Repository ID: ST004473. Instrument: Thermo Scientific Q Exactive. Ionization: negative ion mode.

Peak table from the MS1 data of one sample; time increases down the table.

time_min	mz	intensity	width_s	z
17.66	201.020	2.2e5	13	-
17.66	198.966	1.7e5	12	-
17.66	248.961	1.4e5	9	-
17.66	202.953	1.1e5	8	-
17.66	244.906	1.1e5	13	-
17.66	182.989	1.1e5	17	-
17.66	262.929	9.0e4	9	-
17.66	310.878	6.9e4	7	-
17.66	176.044	6.8e4	27	-
17.66	330.880	6.1e4	7	-
17.66	484.850	4.6e4	3	-
17.67	141.041	1.4e5	4	-
17.67	204.913	1.2e5	13	-
17.67	264.908	1.2e5	11	-
17.67	347.886	8.6e4	6	-
17.67	80.012	7.5e4	15	-
17.67	283.023	6.5e4	10	-
17.67	220.918	5.6e4	4	-
17.67	247.976	4.5e4	7	-
17.67	612.797	4.1e4	11	-
17.67	145.970	3.6e4	11	-
17.67	142.975	3.5e4	6	-
17.68	298.932	1.8e5	25	-
17.68	312.914	8.7e4	7	-
17.68	180.977	7.8e4	13	-
17.68	320.914	5.4e4	11	-
17.70	76.970	3.2e5	10	-
17.70	179.976	1.1e5	26	-
17.70	342.895	7.2e4	24	-
17.70	370.873	4.8e4	13	-
17.70	97.041	4.1e4	9	-
17.71	178.934	8.9e4	13	-
17.71	91.030	7.6e4	9	-
17.71	96.985	6.3e4	10	-
17.71	158.970	5.1e4	16	-
17.71	107.025	5.0e4	7	-
17.71	179.050	3.9e4	11	-
17.71	160.962	3.5e4	7	-
17.72	278.932	7.5e4	15	-
17.72	198.937	6.8e4	17	-
17.72	136.017	4.9e4	19	-
17.73	134.973	2.8e5	12	-
17.73	98.974	1.3e5	3	-
17.73	159.009	5.6e4	24	-
17.74	224.916	1.7e5	19	-
17.74	96.960	1.7e5	10	-
17.74	118.952	1.3e5	30	-
17.75	122.968	4.0e4	12	-
17.76	96.939	2.2e5	3	-
17.76	214.940	7.6e4	25	-
17.77	98.974	2.0e5	22	-
17.77	178.963	7.7e4	20	-
17.77	177.987	3.5e4	13	-
17.78	254.961	7.9e4	22	-
17.78	158.944	6.6e4	23	-
17.78	436.844	4.9e4	6	-
17.79	112.052	2.1e5	4	-
17.79	136.962	7.4e4	34	-
17.79	179.049	5.2e4	21	-
17.80	222.915	5.0e4	3	-
17.81	114.936	4.1e4	33	-
17.82	92.034	1.9e5	17	-
17.82	94.951	1.0e5	3	-
17.82	155.065	5.6e4	6	-
17.83	145.971	4.5e4	21	-
17.84	180.952	6.6e4	26	-
17.84	123.902	3.7e4	32	-
17.85	154.940	5.3e4	15	-
17.85	178.896	4.4e4	15	-
17.85	166.014	3.9e4	4	-
17.86	76.970	3.7e5	9	-
17.87	96.985	5.9e4	8	-
17.87	155.065	4.6e4	7	-
17.89	140.998	9.4e4	21	-
17.89	113.024	6.3e4	5	-
17.93	91.030	6.5e4	8	-
17.97	141.036	4.9e4	21	-
17.98	112.052	1.9e5	14	-
17.99	140.963	1.3e5	3	-
18.01	155.065	8.6e4	6	-
18.01	91.030	6.1e4	6	-
18.02	254.961	4.4e4	6	-
18.03	145.042	2.1e5	3	-
18.03	365.052	8.4e4	62	-
18.04	301.051	3.8e4	17	-
18.04	369.042	3.8e4	22	-
18.04	181.059	3.6e4	13	-
18.06	97.000	2.5e5	9	-
18.06	93.046	7.7e4	29	-
18.06	147.105	4.4e4	24	-
18.07	94.951	1.2e5	6	-
18.07	91.030	7.4e4	7	-
18.07	257.087	5.1e4	17	-
18.08	145.042	2.7e5	4	-
18.08	267.094	1.4e5	17	-
18.08	239.040	9.4e4	18	-
18.08	96.985	6.9e4	11	-
18.08	185.091	3.6e5	18	1
18.08	229.081	2.0e5	20	-
18.08	291.055	4.7e4	15	-
18.08	143.083	3.6e4	14	-
18.09	178.060	2.9e5	20	1
18.09	97.000	2.8e5	12	-
18.09	228.105	1.4e5	17	-
18.09	243.075	1.1e5	20	-
18.09	337.111	5.3e4	17	-
18.11	230.076	2.3e5	17	1
18.11	155.065	1.1e5	7	-
18.11	309.105	9.1e4	16	-
18.11	175.109	5.4e4	21	-
18.11	369.198	4.3e4	14	-
18.12	293.064	2.2e5	26	1
18.12	341.192	8.4e4	17	-
18.12	347.060	8.2e4	21	-
18.12	110.072	3.9e4	24	-
18.13	313.186	1.0e5	14	-
18.13	277.089	8.9e4	16	-
18.14	235.079	7.7e4	20	-
18.14	146.095	1.5e5	20	-
18.14	91.030	8.4e4	5	-
18.14	96.985	6.0e4	5	-
18.14	375.066	5.0e4	28	-
18.14	114.056	3.9e4	30	-
18.14	347.216	3.7e4	14	-
18.15	140.964	3.6e5	5	-
18.15	156.078	3.2e5	23	-
18.15	145.043	2.5e5	8	1
18.15	145.155	2.3e5	10	-
18.15	241.086	1.1e5	28	-
18.15	95.011	1.0e5	8	-
18.15	78.982	7.0e4	8	-
18.16	145.042	2.8e5	11	-
18.16	174.101	1.9e5	23	-
18.17	96.939	2.5e5	9	-
18.17	96.960	2.0e5	30	-
18.17	145.041	1.2e5	5	-
18.17	155.065	9.7e4	10	-
18.17	385.016	4.9e4	35	-
18.19	271.081	2.3e5	27	-
18.19	147.102	9.6e4	22	-
18.19	217.058	5.6e4	26	-
18.19	319.064	5.1e4	37	-
18.20	112.052	1.9e5	16	-
18.20	391.041	3.6e4	27	-
18.20	96.939	2.9e5	35	-
18.21	78.937	8.9e4	8	-
18.21	132.080	3.5e4	18	-
18.22	97.000	2.8e5	6	-
18.22	121.031	1.1e5	57	-
18.22	131.130	5.3e4	24	-
18.23	141.070	3.5e5	5	-
18.23	173.177	1.5e5	14	-
18.23	95.010	1.2e5	8	-
18.28	97.000	2.8e5	4	-
18.28	91.030	1.1e5	4	-
18.28	78.981	9.5e4	16	-
18.29	98.974	1.7e5	20	-
18.30	186.125	2.6e5	19	-
18.30	141.071	2.5e5	5	-
18.30	173.032	9.5e4	8	-
18.30	131.035	6.7e4	5	-
18.30	94.951	1.2e5	7	-
18.30	78.937	9.4e4	7	-
18.30	96.985	6.6e4	7	-
18.31	155.065	8.1e4	4	-
18.31	122.025	5.1e4	63	-
18.34	154.941	4.8e4	8	-
18.34	99.038	3.8e4	7	-
18.36	96.939	2.9e5	10	-
18.37	141.071	2.6e5	6	-
18.37	140.964	2.6e5	7	-
18.37	95.010	1.2e5	5	-
18.37	78.981	9.2e4	8	-
18.38	96.960	2.0e5	5	-
18.38	278.001	1.1e5	45	-
18.38	155.063	5.5e4	29	-
18.39	155.065	7.1e4	5	-
18.41	94.951	1.2e5	14	-
18.41	145.042	1.1e5	3	-
18.42	98.974	1.6e5	12	-
18.42	96.985	6.9e4	10	-
18.44	141.071	2.2e5	6	-
18.44	155.065	6.6e4	5	-
18.45	96.939	2.6e5	5	-
18.45	145.043	8.4e4	11	-
18.46	141.070	2.3e5	11	-
18.47	97.000	2.8e5	15	-
18.48	96.960	1.9e5	4	-
18.49	140.964	2.2e5	7	-
18.50	173.032	3.7e4	12	-
18.52	96.960	1.7e5	7	-
18.52	96.985	6.7e4	4	-
18.54	98.974	1.2e5	2	-
18.54	91.030	1.1e5	14	-
18.56	96.961	1.8e5	6	-
18.57	97.000	2.3e5	3	-
18.58	112.052	1.9e5	18	-
18.62	98.974	1.5e5	11	-
18.62	91.030	1.2e5	8	-
18.62	94.951	1.1e5	11	-
